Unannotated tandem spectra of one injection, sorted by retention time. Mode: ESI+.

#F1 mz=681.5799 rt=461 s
70.0264 : 8
115.0553 : 100
116.0401 : 21
133.0687 : 10
159.0508 : 10
237.2037 : 10
254.2322 : 4
333.2810 : 11
351.2903 : 73
352.2779 : 40
353.2765 : 9
369.3018 : 59
370.3052 : 15
387.3146 : 6
681.5794 : 67

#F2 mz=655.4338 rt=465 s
115.0565 : 6
244.1108 : 11
351.2866 : 4
369.3071 : 4
445.2672 : 36
446.2680 : 9
460.2902 : 90
461.2949 : 40
462.2991 : 5
655.4343 : 100

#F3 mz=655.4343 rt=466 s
115.0555 : 5
244.1127 : 10
311.2856 : 4
417.2332 : 5
445.2666 : 40
446.2690 : 10
460.2893 : 100
461.2922 : 36
462.2952 : 9
478.3029 : 6
655.4307 : 95

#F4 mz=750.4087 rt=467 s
709.3833 : 100
710.3865 : 67
711.3826 : 64
712.3838 : 35

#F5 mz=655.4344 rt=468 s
115.0546 : 4
244.1133 : 13
255.1183 : 5
369.3017 : 4
417.2296 : 4
443.2914 : 4
445.2669 : 39
446.2691 : 8
460.2893 : 92
461.2948 : 34
462.3007 : 5
655.4340 : 100

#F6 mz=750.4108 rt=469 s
709.3822 : 100
710.3865 : 55
711.3801 : 65
712.3856 : 24

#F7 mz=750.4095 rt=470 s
709.3827 : 100
710.3853 : 49
711.3823 : 62
712.3884 : 15
713.3890 : 4

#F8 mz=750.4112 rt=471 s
194.9816 : 4
709.3820 : 100
710.3848 : 44
711.3816 : 51
712.3856 : 21

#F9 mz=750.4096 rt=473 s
709.3840 : 100
710.3867 : 51
711.3839 : 49
712.3882 : 19

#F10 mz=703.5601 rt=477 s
115.0555 : 11
137.0423 : 50
138.0448 : 5
175.0055 : 8
228.1239 : 5
355.0577 : 11
374.2555 : 5
377.3077 : 5
391.2827 : 24
589.4795 : 21
590.4818 : 7
645.3671 : 22
646.3726 : 14
647.3715 : 6
665.3620 : 9
701.5451 : 5
701.5898 : 7
703.5623 : 100

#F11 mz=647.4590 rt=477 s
115.0563 : 10
133.0715 : 5
147.0508 : 5
147.0918 : 9
169.1074 : 4
181.0659 : 4
189.1404 : 6
244.1136 : 7
291.1042 : 6
347.1687 : 20
348.1763 : 5
369.3050 : 5
441.2938 : 10
442.2935 : 10
585.4843 : 4
585.5336 : 4
591.4068 : 4
592.4091 : 4
608.4208 : 31
609.4313 : 11
644.5311 : 4
647.4608 : 100

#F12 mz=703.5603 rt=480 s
123.0122 : 5
137.0401 : 43
226.9306 : 7
299.0481 : 5
355.0500 : 6
371.0880 : 5
373.2756 : 6
378.3068 : 5
391.2884 : 23
589.4831 : 24
590.4861 : 11
645.3666 : 27
646.3738 : 14
665.3516 : 7
701.4608 : 7
703.5612 : 100

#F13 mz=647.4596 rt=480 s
115.0557 : 17
147.0908 : 5
194.9843 : 5
244.1108 : 8
291.1004 : 9
347.1661 : 16
351.2897 : 6
441.2846 : 9
442.2906 : 10
591.3981 : 6
645.3101 : 7
645.4666 : 5
645.5571 : 8
647.4597 : 100

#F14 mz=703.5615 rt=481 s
115.0557 : 8
137.0409 : 46
138.0450 : 8
189.9854 : 5
226.9308 : 6
284.7968 : 6
391.2882 : 27
392.2828 : 5
437.1873 : 7
589.4744 : 22
590.4799 : 8
645.3655 : 16
646.3804 : 7
666.3594 : 5
700.4333 : 5
701.3940 : 5
701.4260 : 7
703.5579 : 100

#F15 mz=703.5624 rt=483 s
115.0571 : 9
137.0409 : 63
373.2698 : 5
377.3120 : 8
391.2837 : 19
392.2924 : 9
437.1803 : 5
589.4696 : 11
590.4810 : 12
645.3809 : 6
703.5586 : 100

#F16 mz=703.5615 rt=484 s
115.0550 : 9
137.0424 : 48
138.0431 : 6
158.9375 : 6
194.9802 : 8
223.0418 : 6
226.9310 : 6
377.3075 : 13
378.3058 : 6
391.2853 : 23
392.2912 : 11
437.1874 : 6
589.4866 : 17
590.4766 : 8
701.4401 : 5
703.5599 : 100

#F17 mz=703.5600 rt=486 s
115.0544 : 10
137.0395 : 33
138.0451 : 5
158.9396 : 7
355.0612 : 7
371.1599 : 6
374.2774 : 5
391.2877 : 23
392.2846 : 6
395.3227 : 6
589.4838 : 17
590.4889 : 18
703.5603 : 100

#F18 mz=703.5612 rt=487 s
64.9382 : 6
115.0547 : 7
137.0406 : 47
226.9329 : 7
373.2713 : 4
391.2885 : 13
392.2884 : 8
395.3169 : 6
437.1863 : 4
589.4830 : 10
590.4754 : 4
685.5394 : 5
686.5477 : 7
701.5422 : 4
703.5585 : 100

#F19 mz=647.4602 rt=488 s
115.0548 : 15
244.1108 : 8
347.1665 : 14
348.1630 : 7
351.2901 : 8
441.2881 : 12
591.4052 : 6
603.2678 : 7
647.4592 : 100

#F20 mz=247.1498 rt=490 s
107.0280 : 9
124.0574 : 100
125.0597 : 6
148.0600 : 22
149.0633 : 5
165.0895 : 11

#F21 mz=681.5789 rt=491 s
70.0250 : 5
115.0558 : 100
116.0395 : 17
116.0591 : 9
133.0683 : 6
141.0382 : 6
159.0515 : 9
254.2339 : 4
333.2790 : 15
351.2910 : 65
352.2769 : 43
353.2766 : 10
369.3022 : 50
370.3081 : 11
387.3132 : 6
681.5780 : 55

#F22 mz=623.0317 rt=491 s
269.9232 : 4
289.9297 : 6
291.9281 : 4
331.9420 : 9
351.9510 : 7
353.9414 : 4
391.9656 : 4
393.9612 : 20
413.9694 : 11
415.9651 : 12
455.9830 : 17
457.9785 : 7
475.9889 : 21
477.9846 : 40
478.9818 : 5
540.0031 : 100
541.0027 : 11
558.0144 : 30
623.0326 : 82

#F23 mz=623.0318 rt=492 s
269.9205 : 6
287.9326 : 5
289.9310 : 7
331.9439 : 10
333.9375 : 5
351.9493 : 8
353.9472 : 5
393.9637 : 25
395.9561 : 5
413.9707 : 12
415.9669 : 15
455.9818 : 19
457.9779 : 6
475.9889 : 20
477.9855 : 32
478.9861 : 5
540.0034 : 100
541.0065 : 9
558.0161 : 35
623.0319 : 82

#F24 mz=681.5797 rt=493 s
115.0556 : 100
116.0391 : 16
116.0593 : 6
133.0681 : 7
141.0379 : 4
159.0510 : 9
237.2052 : 8
333.2778 : 13
334.2823 : 6
351.2901 : 52
352.2795 : 35
353.2793 : 9
369.3023 : 49
370.3060 : 16
387.3120 : 8
681.5794 : 62

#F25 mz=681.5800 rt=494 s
70.0275 : 7
115.0559 : 100
116.0396 : 20
116.0594 : 6
133.0676 : 10
141.0379 : 5
159.0519 : 6
237.2056 : 9
333.2789 : 17
334.2843 : 6
351.2893 : 66
352.2751 : 30
353.2768 : 7
369.3018 : 39
370.3057 : 15
387.3091 : 5
681.5784 : 51

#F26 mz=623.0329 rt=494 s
289.9275 : 9
292.9067 : 6
329.9466 : 4
331.9450 : 9
351.9499 : 10
353.9450 : 6
393.9635 : 17
395.9627 : 6
413.9715 : 9
415.9654 : 10
455.9819 : 17
457.9771 : 5
475.9863 : 22
477.9838 : 36
478.9861 : 5
540.0032 : 100
541.0066 : 7
558.0154 : 28
623.0306 : 97

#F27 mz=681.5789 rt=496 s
70.0265 : 8
115.0557 : 100
116.0387 : 12
116.0589 : 7
133.0701 : 10
159.0521 : 10
237.2021 : 7
305.2819 : 5
333.2793 : 14
334.2807 : 5
351.2927 : 59
352.2767 : 33
353.2817 : 6
369.3018 : 57
370.3076 : 14
387.3124 : 6
495.2615 : 16
496.2680 : 5
551.3259 : 10
607.3893 : 11
681.5782 : 59

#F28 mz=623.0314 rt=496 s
125.9623 : 6
289.9324 : 5
290.9134 : 5
331.9430 : 11
351.9493 : 7
353.9504 : 4
393.9628 : 23
413.9696 : 17
415.9665 : 13
455.9808 : 20
457.9788 : 8
475.9892 : 20
477.9852 : 39
540.0043 : 100
541.0048 : 8
558.0161 : 30
623.0313 : 92

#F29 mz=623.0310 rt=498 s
125.9627 : 6
269.9217 : 4
287.9343 : 4
289.9345 : 6
331.9412 : 9
333.9390 : 4
351.9477 : 7
353.9464 : 5
373.9544 : 5
393.9630 : 18
413.9709 : 12
415.9663 : 14
455.9826 : 18
457.9760 : 6
475.9864 : 23
477.9853 : 35
478.9819 : 5
540.0038 : 100
541.0044 : 8
558.0123 : 28
623.0318 : 76

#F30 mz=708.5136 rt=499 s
377.3122 : 5
439.1976 : 26
440.2002 : 6
495.2631 : 100
496.2634 : 27
497.2785 : 5
551.3271 : 93
552.3298 : 30
553.3335 : 8
607.3900 : 73
608.3898 : 31
609.3849 : 5
663.4534 : 56
664.4570 : 32
705.5674 : 6

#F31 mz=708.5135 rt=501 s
115.0557 : 6
439.2016 : 11
495.2629 : 100
496.2661 : 19
497.2664 : 6
551.3251 : 92
552.3280 : 31
553.3343 : 4
607.3892 : 77
608.3937 : 40
609.3906 : 5
663.4514 : 52
664.4596 : 23
665.4598 : 7
705.5638 : 10

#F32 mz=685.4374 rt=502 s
115.0554 : 1
685.4370 : 100

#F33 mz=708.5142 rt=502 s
115.0565 : 6
137.0411 : 4
226.9319 : 5
439.1990 : 20
440.1957 : 6
495.2620 : 84
496.2624 : 23
497.2656 : 6
551.3265 : 100
552.3277 : 37
553.3326 : 5
607.3915 : 91
608.3940 : 40
609.3939 : 11
663.4553 : 58
664.4572 : 27
665.4668 : 10

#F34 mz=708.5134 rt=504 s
377.3080 : 5
439.1996 : 21
440.2003 : 8
495.2631 : 97
496.2659 : 32
497.2726 : 4
551.3287 : 100
552.3276 : 44
553.3346 : 11
607.3912 : 90
608.3939 : 45
609.3958 : 7
663.4521 : 47
664.4575 : 32
665.4561 : 7
705.5939 : 4

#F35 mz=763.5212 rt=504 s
100.0782 : 5
101.0380 : 100
102.0401 : 12
184.0483 : 12
226.9348 : 7
413.2699 : 4
439.2037 : 7
495.2619 : 15
496.2686 : 5
551.3315 : 17
607.3934 : 25
608.4119 : 5
663.4735 : 5
664.4605 : 6

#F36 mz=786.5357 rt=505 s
105.0369 : 18
122.0666 : 29
124.0571 : 100
125.0582 : 8
184.0497 : 12
495.2624 : 25
496.2664 : 14
551.3261 : 43
552.3320 : 10
607.3901 : 36
608.3906 : 15
663.4600 : 30
664.4593 : 15

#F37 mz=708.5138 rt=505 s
439.1998 : 14
440.2017 : 7
495.2625 : 91
496.2679 : 33
497.2726 : 7
551.3263 : 100
552.3282 : 36
553.3296 : 8
607.3917 : 88
608.3943 : 31
609.3991 : 5
663.4539 : 41
664.4576 : 25
665.4543 : 7

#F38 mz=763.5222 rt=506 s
101.0378 : 100
102.0429 : 5
102.0946 : 11
184.0493 : 5
226.9320 : 5
495.2575 : 13
551.3243 : 16
552.3452 : 5
607.3846 : 10
608.3951 : 11
663.4556 : 12

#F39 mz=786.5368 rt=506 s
105.0370 : 22
122.0664 : 25
123.0655 : 4
124.0573 : 100
125.0580 : 7
184.0520 : 12
495.2627 : 31
496.2671 : 13
551.3275 : 38
552.3279 : 21
607.3893 : 38
608.3953 : 19
609.3915 : 5
663.4545 : 27
664.4615 : 14

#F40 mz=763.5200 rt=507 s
64.9383 : 5
101.0377 : 100
102.0404 : 8
102.0945 : 9
551.3217 : 11
607.3862 : 10
663.4490 : 5

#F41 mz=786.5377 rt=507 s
105.0383 : 23
122.0671 : 26
124.0569 : 100
125.0608 : 16
184.0502 : 11
194.9823 : 5
439.1961 : 5
495.2632 : 31
496.2654 : 9
551.3275 : 50
552.3295 : 15
607.3901 : 49
608.3934 : 22
609.3907 : 8
663.4555 : 32
664.4586 : 19
665.4505 : 6

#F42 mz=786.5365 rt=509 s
105.0373 : 31
122.0670 : 31
124.0573 : 100
125.0579 : 10
184.0509 : 14
194.9841 : 4
439.1969 : 5
495.2595 : 34
496.2641 : 11
551.3267 : 45
552.3326 : 18
553.3380 : 5
607.3910 : 41
608.3945 : 26
609.3961 : 5
663.4556 : 35
664.4557 : 19

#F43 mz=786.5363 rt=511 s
105.0374 : 48
122.0665 : 44
124.0572 : 100
125.0583 : 8
184.0536 : 14
194.9799 : 8
226.9295 : 10
439.1975 : 9
495.2610 : 37
496.2722 : 14
551.3266 : 45
552.3286 : 22
553.3307 : 7
607.3918 : 52
608.3971 : 16
609.3973 : 5
663.4501 : 30
664.4590 : 15
725.5494 : 4
784.1302 : 5
784.1902 : 5

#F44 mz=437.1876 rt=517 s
162.9681 : 5
229.1366 : 10
435.1873 : 8
437.1876 : 100

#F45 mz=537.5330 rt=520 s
158.9388 : 4
256.2474 : 6
281.2803 : 14
282.2654 : 100
283.2685 : 17
299.2930 : 10
311.2837 : 5

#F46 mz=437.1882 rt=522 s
90.9417 : 6
162.9715 : 5
184.8663 : 6
195.0820 : 6
226.9334 : 5
267.1068 : 5
303.1049 : 7
435.1775 : 5
437.1868 : 100

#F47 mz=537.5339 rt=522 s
158.9384 : 9
281.2845 : 11
282.2648 : 100
283.2662 : 22
284.2764 : 4
299.2946 : 17
311.2809 : 5

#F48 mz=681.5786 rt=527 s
70.0251 : 5
115.0550 : 100
116.0396 : 16
116.0599 : 6
133.0684 : 8
158.9377 : 5
159.0508 : 8
226.9299 : 4
237.2036 : 6
333.2807 : 11
334.2849 : 6
351.2904 : 60
352.2785 : 40
353.2769 : 9
369.3036 : 50
370.3049 : 20
387.3150 : 7
681.5777 : 62

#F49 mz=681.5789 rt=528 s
70.0280 : 8
115.0550 : 100
116.0392 : 12
116.0588 : 5
133.0692 : 7
141.0397 : 5
158.9362 : 6
159.0520 : 9
226.9343 : 8
237.2038 : 8
238.2082 : 5
305.2854 : 8
309.2835 : 5
333.2785 : 20
334.2827 : 6
351.2913 : 61
352.2800 : 38
353.2813 : 5
359.0201 : 5
369.3013 : 57
370.3023 : 15
387.3113 : 9
437.1896 : 4
681.5779 : 63

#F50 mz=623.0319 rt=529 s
125.9642 : 5
158.9383 : 4
226.9400 : 5
247.9189 : 4
290.9142 : 8
331.9412 : 13
351.9498 : 7
393.9659 : 26
395.9606 : 7
411.9775 : 7
413.9684 : 16
415.9643 : 13
455.9817 : 16
457.9796 : 9
475.9897 : 23
477.9840 : 46
540.0038 : 100
541.0106 : 9
558.0132 : 28
559.0123 : 5
623.0317 : 80

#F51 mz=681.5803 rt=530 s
70.0257 : 4
115.0555 : 100
116.0392 : 14
133.0664 : 8
159.0524 : 6
237.2039 : 5
333.2783 : 14
334.2840 : 4
351.2900 : 64
352.2773 : 43
353.2837 : 7
355.0628 : 5
369.3016 : 48
370.3058 : 11
371.3091 : 4
387.3109 : 7
681.5807 : 49

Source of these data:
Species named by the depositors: Skin microbe isolates
Instrument: impact HD
Study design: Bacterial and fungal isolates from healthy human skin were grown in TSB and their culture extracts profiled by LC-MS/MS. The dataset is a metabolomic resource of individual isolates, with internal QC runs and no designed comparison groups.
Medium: TSB
Extract: SPE HLB, 100% MeOH elution
Material: culture extract of skin isolate
Setting: human skin isolate
Project: Human Skin Microbiome Isolates
Repository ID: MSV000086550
